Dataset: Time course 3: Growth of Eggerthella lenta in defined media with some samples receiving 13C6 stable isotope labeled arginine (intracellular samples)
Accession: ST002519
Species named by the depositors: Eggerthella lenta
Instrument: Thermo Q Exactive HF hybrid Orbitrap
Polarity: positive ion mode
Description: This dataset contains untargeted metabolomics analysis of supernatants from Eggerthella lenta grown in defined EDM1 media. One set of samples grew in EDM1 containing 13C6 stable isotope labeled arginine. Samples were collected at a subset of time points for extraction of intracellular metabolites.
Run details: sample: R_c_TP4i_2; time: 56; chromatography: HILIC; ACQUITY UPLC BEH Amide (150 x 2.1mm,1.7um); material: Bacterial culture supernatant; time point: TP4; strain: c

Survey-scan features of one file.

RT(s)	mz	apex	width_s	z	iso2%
72	197.167	8.9e4	10	-	-
72	579.749	8.8e4	8	-	-
72	474.847	8.1e4	5	-	-
72	74.085	8.0e4	29	-	-
72	145.016	5.9e4	3	-	-
72	405.824	3.9e5	6	-	-
72	160.965	3.5e5	7	-	-
72	131.930	3.4e5	15	-	-
72	129.959	3.1e5	13	-	-
72	214.067	3.0e5	3	-	-
72	130.967	2.9e5	10	-	-
72	318.887	2.8e5	6	-	-
72	144.977	2.4e5	6	-	-
72	233.915	1.7e5	7	-	-
72	112.018	1.7e5	18	-	-
72	391.796	1.5e5	9	-	-
72	141.969	1.3e5	3	-	-
72	314.850	1.3e5	23	-	-
72	127.980	1.2e5	6	-	-
72	362.803	1.2e5	6	-	-
72	404.816	1.1e5	5	-	-
72	99.100	1.0e5	12	-	-
72	363.790	9.0e4	4	-	-
72	82.228	8.2e4	9	-	-
72	173.985	7.6e4	9	-	-
72	337.121	7.5e4	5	-	-
72	400.846	6.9e4	7	-	-
72	103.131	6.6e4	4	-	-
72	503.754	5.9e4	3	-	-
72	542.700	5.6e4	4	-	-
73	187.985	1.6e5	15	-	-
73	410.803	1.4e5	6	-	-
73	258.886	1.3e5	6	-	-
73	540.725	1.1e5	6	-	-
73	309.895	1.1e5	5	-	-
73	177.980	9.5e4	2	-	-
73	228.008	7.8e4	3	-	-
73	390.838	6.8e4	7	-	-
73	283.898	6.7e4	5	-	-
73	200.996	4.9e5	11	-	-
73	184.990	2.0e5	13	-	-
73	306.902	1.9e5	6	-	-
73	302.916	1.6e5	5	-	-
73	304.903	1.4e5	6	-	-
73	109.022	1.1e5	7	-	-
73	368.794	9.8e4	4	-	-
73	437.815	8.9e4	5	-	-
73	250.859	7.2e4	4	-	-
73	158.998	6.8e4	8	-	-
73	297.917	6.2e4	4	-	-
73	403.829	6.1e4	3	-	-
74	464.723	4.8e5	4	1	-
74	327.918	4.6e5	7	-	-
74	99.512	4.6e5	28	-	-
74	224.012	3.7e5	16	-	-
74	201.992	2.9e5	6	-	-
74	366.798	2.7e5	8	-	-
74	97.514	2.4e5	6	-	-
74	407.824	2.2e5	6	-	-
74	226.012	1.8e5	4	-	-
74	248.863	1.6e5	15	-	-
74	277.860	1.5e5	6	-	-
74	437.797	1.4e5	5	-	-
74	336.803	1.4e5	7	-	-
74	120.104	1.4e5	12	-	-
74	98.014	1.2e5	3	-	-
74	409.820	1.0e5	5	-	-
74	201.865	8.5e4	4	-	-
74	159.973	7.1e4	4	-	-
74	331.919	7.1e4	5	-	-
74	165.112	6.6e4	4	-	-
74	158.949	3.1e5	7	-	-
74	154.123	3.1e5	5	-	-
74	273.032	3.0e5	2	-	-
74	357.824	2.3e5	7	-	-
74	110.522	1.8e5	5	-	-
74	316.797	1.6e5	6	-	-
74	272.033	1.6e5	2	-	-
74	537.726	1.2e5	5	-	-
74	400.822	1.1e5	4	-	-
74	462.728	1.1e5	6	-	-
74	582.658	8.8e4	4	-	-
74	135.081	8.8e4	40	-	-
74	70.942	8.0e4	17	-	-
74	290.887	7.6e4	8	-	-
74	119.975	6.8e4	4	-	-
74	154.990	4.2e5	10	-	-
74	99.014	2.9e5	3	-	-
74	505.750	2.3e5	6	-	-
74	181.139	1.7e5	6	-	-
74	253.048	1.6e5	3	-	-
74	122.964	1.4e5	4	-	-
74	133.927	1.3e5	6	-	-
74	183.030	1.2e5	12	-	-
74	146.987	1.1e5	12	-	-
74	212.022	9.6e4	5	-	-
74	196.048	9.3e4	4	-	-
74	190.123	7.4e4	41	-	-
74	99.092	6.6e4	13	-	-
75	124.087	6.0e5	160	-	-
75	141.964	4.3e5	16	-	-
75	182.993	4.2e5	9	-	-
75	111.020	4.0e5	17	-	-
75	404.947	4.0e5	2	-	-
75	232.027	3.0e5	4	-	-
75	77.999	2.0e5	4	-	-
75	240.032	2.0e5	2	-	-
75	97.972	1.7e5	6	-	-
75	448.338	1.7e5	3	-	-
75	143.981	1.3e5	18	-	-
75	99.969	1.3e5	3	-	-
75	377.957	8.0e4	3	-	-
75	254.047	7.2e4	6	-	-
75	298.893	7.0e4	10	-	-
75	105.070	6.4e4	15	-	-
75	141.485	6.3e4	6	-	-
76	113.750	2.1e5	8	-	-
76	196.179	1.7e5	13	-	-
76	147.952	1.2e5	20	-	-
76	126.128	1.2e5	20	-	-
76	226.165	1.1e5	3	-	-
76	97.965	1.0e5	8	-	-
76	259.894	8.6e4	4	-	-
76	154.967	1.3e5	33	-	-
76	272.903	1.2e5	13	-	-
76	141.969	1.2e5	9	-	-
76	113.748	1.2e5	4	-	-
76	221.175	1.1e5	2	-	-
76	91.054	7.5e4	9	-	-
77	114.113	5.5e5	5	-	-
77	202.123	1.8e5	21	-	-
77	356.044	1.1e5	8	-	-
77	167.090	1.1e5	9	-	-
77	155.118	9.6e4	9	-	-
77	148.112	9.4e4	12	-	-
77	337.121	7.7e4	5	-	-
77	194.118	6.2e4	5	-	-
77	114.079	1.7e5	4	-	-
77	115.099	8.2e4	3	-	-
78	144.993	7.9e4	7	-	-
78	111.055	5.8e4	7	-	-
78	214.109	3.9e5	9	-	-
78	235.026	7.5e4	2	-	-
78	213.078	7.1e4	3	-	-
78	118.123	6.8e4	5	-	-
78	136.022	5.6e4	4	-	-
79	212.001	3.4e5	2	-	-
79	114.080	2.4e5	9	-	-
79	214.064	1.4e5	5	-	-
79	156.102	6.7e4	9	-	-
79	393.286	5.4e4	6	-	-
79	114.101	3.2e5	7	-	-
79	114.103	1.9e5	7	-	-
79	373.888	1.8e5	3	-	-
79	214.060	1.5e5	7	-	-
79	501.807	1.2e5	6	-	-
79	122.964	8.0e4	10	-	-
79	179.128	7.2e4	5	-	-
80	355.877	4.4e5	4	-	-
80	90.055	4.0e5	192	-	-
80	209.946	2.4e5	6	-	-
80	291.999	2.2e5	3	-	-
80	196.180	2.1e5	16	-	-
80	464.891	1.7e5	3	-	-
80	115.959	1.6e5	4	-	-
80	156.986	1.5e5	3	-	-
80	323.030	1.3e5	2	-	-
80	150.059	1.2e5	42	-	-
80	248.978	1.2e5	4	-	-
80	394.908	1.0e5	5	-	-
80	227.957	9.0e4	2	-	-
80	197.167	7.6e4	12	-	-
80	208.170	7.6e4	4	-	-
80	427.807	7.5e4	3	-	-
80	468.961	1.0e5	5	-	-
81	214.035	2.1e5	4	-	-
82	96.081	6.2e5	10	-	-
82	97.065	1.9e5	10	-	-
82	183.032	1.1e5	6	-	-
82	98.060	8.3e4	24	-	-
82	136.076	7.9e4	4	-	-
82	196.220	7.6e4	26	-	-
82	212.165	5.5e5	2	-	-
82	133.076	5.2e5	9	-	-
82	327.174	3.0e5	10	1	-
82	309.254	2.2e5	5	-	-
82	113.750	2.0e5	2	-	-
82	99.014	1.6e5	6	-	-
82	311.270	1.5e5	6	-	-
82	226.012	1.4e5	9	-	-
82	140.967	1.3e5	6	-	-
82	74.093	1.3e5	3	-	-
82	183.000	1.2e5	2	-	-
82	110.522	9.0e4	22	-	-
83	109.023	1.1e5	2	-	-
83	190.979	1.0e5	48	-	-
83	78.042	7.2e4	26	-	-
83	200.074	6.1e4	7	-	-
83	174.149	1.1e5	6	-	-
84	214.064	1.7e5	4	-	-
84	304.892	1.3e5	31	-	-
84	182.998	1.3e5	31	-	-
84	304.902	8.7e4	22	-	-
84	80.050	7.4e4	6	-	-
84	537.727	5.8e4	5	-	-
84	437.815	5.8e4	13	-	-
85	214.071	3.9e5	3	-	-
85	214.113	2.6e5	3	-	-
85	196.179	2.0e5	19	-	-
85	330.301	1.8e5	12	-	-
85	215.105	1.4e5	8	-	-
85	408.788	1.3e5	12	-	-
85	141.990	1.2e5	10	-	-
85	146.987	9.5e4	10	-	-
85	178.159	9.4e4	8	-	-
85	356.044	7.3e4	14	-	-
85	536.728	6.9e4	15	-	-
85	194.118	6.9e4	8	-	-
85	103.131	6.2e4	14	-	-
85	505.750	6.0e4	12	-	-
85	198.149	3.3e5	2	-	-
85	216.160	3.0e5	2	-	-
85	196.154	9.3e4	11	-	-
85	198.196	8.4e4	6	-	-
85	438.379	6.3e4	8	-	-
85	651.680	5.8e4	24	-	-
85	220.171	4.8e4	5	-	-
86	135.114	8.5e4	19	-	-
86	93.074	6.5e4	25	-	-
86	100.078	6.0e4	6	-	-
86	215.035	5.0e4	7	-	-
86	177.980	4.9e4	13	-	-
86	60.045	5.4e5	129	-	-
86	209.138	3.6e5	5	-	-
86	182.977	3.4e5	17	-	-
86	96.045	2.7e5	8	-	-
86	214.150	2.7e5	8	-	-
86	214.067	2.4e5	12	-	-
86	144.976	2.0e5	5	-	-
86	114.055	1.9e5	19	-	-
86	141.927	1.4e5	14	-	-
86	214.122	1.3e5	6	-	-
86	165.112	1.1e5	6	-	-
86	175.087	1.1e5	6	-	-
86	102.055	1.0e5	115	-	-
86	97.965	9.3e4	6	-	-
86	146.027	8.9e4	7	-	-
86	144.963	8.1e4	11	-	-
86	214.054	8.1e4	3	-	-
86	142.000	7.8e4	12	-	-
86	331.916	7.5e4	7	-	-
86	277.860	7.3e4	39	-	-
86	211.180	7.1e4	8	-	-
86	99.948	6.8e4	49	-	-
86	245.866	6.2e4	5	-	-
86	394.794	6.2e4	13	-	-
86	201.865	5.9e4	11	-	-
86	160.133	5.3e4	4	-	-
86	139.993	4.8e4	3	-	-
86	82.228	4.6e4	11	-	-
86	119.975	4.3e4	7	-	-
87	174.055	4.0e5	5	-	-
87	182.977	3.3e5	16	-	-
87	196.162	2.4e5	17	-	-
87	214.060	1.1e5	12	-	-
87	177.999	6.8e4	13	-	-
87	151.097	6.5e4	4	-	-
87	221.994	6.5e4	6	-	-
87	144.993	6.4e4	5	-	-
87	196.188	6.4e4	42	-	-
87	218.091	6.3e4	16	-	-
87	159.027	6.0e4	63	-	-
87	235.026	5.6e4	3	-	-
87	165.139	5.3e4	18	-	-
87	539.726	5.1e4	3	-	-
87	302.916	4.9e4	14	-	-
87	99.092	4.3e4	4	-	-
87	99.014	1.0e5	8	-	-
88	309.895	8.1e4	13	-	-
88	213.968	5.6e4	4	-	-
88	98.014	5.2e4	13	-	-
89	184.134	1.7e5	4	-	-
89	202.143	9.2e4	3	-	-
89	214.123	8.8e4	5	-	-
90	183.004	5.7e4	11	-	-
91	214.070	3.0e5	6	-	-
91	214.049	5.6e4	6	-	-
91	368.794	5.2e4	3	-	-
91	98.966	4.4e4	4	-	-
91	302.269	3.9e5	17	-	-
91	141.953	3.9e5	29	-	-
91	272.295	3.3e5	21	-	-
91	196.159	2.4e5	24	-	-
91	214.112	2.0e5	7	-	-
91	96.961	2.0e5	22	-	-
91	144.976	1.9e5	18	-	-
91	214.977	1.2e5	12	-	-
91	97.965	9.5e4	14	-	-
91	400.822	8.8e4	30	-	-
91	233.122	7.5e4	28	-	-
91	212.165	6.3e4	4	-	-
91	338.342	5.8e4	5	-	-
91	220.133	5.4e4	6	-	-
91	187.152	5.0e4	8	-	-
91	145.105	5.0e4	7	-	-
91	540.725	4.9e4	12	-	-
91	357.347	4.6e4	6	-	-
91	200.185	4.4e4	3	-	-
91	394.353	3.9e4	5	-	-
92	160.970	1.4e5	6	-	-
92	200.972	1.4e5	103	-	-
92	195.994	1.4e5	52	-	-
92	146.081	1.2e5	7	-	-
92	449.814	8.4e4	15	-	-
92	316.321	8.1e4	6	-	-
92	111.055	6.7e4	19	-	-
92	214.042	6.6e4	4	-	-
92	330.337	6.4e4	11	-	-
92	183.682	4.4e4	12	-	-
92	141.484	4.3e4	3	-	-
92	125.091	4.3e4	3	-	-
92	214.143	4.3e5	6	-	-
92	198.177	2.7e5	11	-	-
92	341.924	2.2e5	53	-	-
92	97.040	2.0e5	6	-	-
92	214.116	1.7e5	11	-	-
92	215.105	1.3e5	7	-	-
92	128.963	5.6e4	6	-	-
92	336.803	5.4e4	3	-	-
92	359.947	5.3e4	2	-	-
92	206.067	4.7e4	9	-	-
92	494.812	4.3e4	5	-	-
92	146.060	4.0e4	4	-	-
93	141.953	2.9e5	4	-	-
93	214.030	2.9e5	13	-	-
93	144.977	1.3e5	7	-	-
93	221.994	7.3e4	13	-	-
93	410.803	5.6e4	5	-	-
93	145.014	5.4e4	26	-	-
93	293.883	4.9e4	3	-	-
93	142.435	4.2e4	9	-	-
94	226.012	1.6e5	15	-	-
94	146.987	9.9e4	13	-	-
94	183.030	9.1e4	19	-	-
94	228.008	7.3e4	26	-	-
94	132.115	6.2e4	11	-	-
94	181.015	5.9e4	12	-	-
94	313.144	5.3e4	21	-	-
94	106.050	5.1e4	7	-	-
95	183.985	1.7e5	11	-	-
95	99.014	9.4e4	8	-	-
95	214.034	3.8e5	11	-	-
95	198.177	2.7e5	5	-	-
95	214.067	2.4e5	4	-	-
95	214.064	1.6e5	7	-	-
95	328.892	9.9e4	30	-	-
95	214.048	7.6e4	6	-	-
95	298.893	6.2e4	8	-	-
95	136.112	5.9e4	3	-	-
95	273.298	5.7e4	9	-	-
95	200.074	3.9e4	7	-	-
96	188.129	3.4e5	3	-	-
96	141.953	3.1e5	11	-	-
96	196.180	2.6e5	27	-	-
96	198.196	1.1e5	9	-	-
96	141.969	9.6e4	4	-	-
96	110.060	8.6e4	18	-	-
96	234.115	6.5e4	33	-	-
96	119.975	6.3e4	9	-	-
96	145.097	5.8e4	5	-	-
96	126.955	5.4e4	8	-	-
96	258.886	5.3e4	11	-	-
96	137.999	5.2e4	8	-	-
96	99.055	5.4e4	17	-	-
97	303.272	8.7e4	10	-	-
97	177.112	8.6e4	5	-	-
97	208.170	5.2e4	12	-	-
97	140.107	2.9e5	8	-	-
97	120.081	2.9e5	65	-	-
97	141.991	9.7e4	3	-	-
97	183.031	9.0e4	17	-	-
97	152.071	7.4e4	11	-	-
97	144.993	7.2e4	10	-	-
97	76.039	7.1e4	38	-	-
97	73.084	7.0e4	26	-	-
97	388.342	5.9e4	4	-	-
97	144.971	5.1e4	12	-	-
97	100.039	4.7e4	9	-	-
98	153.983	5.6e4	10	-	-
98	240.181	3.1e5	7	-	-
98	112.018	2.1e5	3	-	-
98	354.932	1.6e5	62	-	-
98	144.977	1.1e5	4	-	-
98	208.995	8.5e4	4	-	-
98	202.017	8.1e4	4	-	-
98	77.999	7.9e4	15	-	-
98	209.946	5.5e4	6	-	-
99	212.149	4.6e5	7	-	-
99	89.060	3.2e5	8	-	-
99	306.920	1.2e5	5	-	-
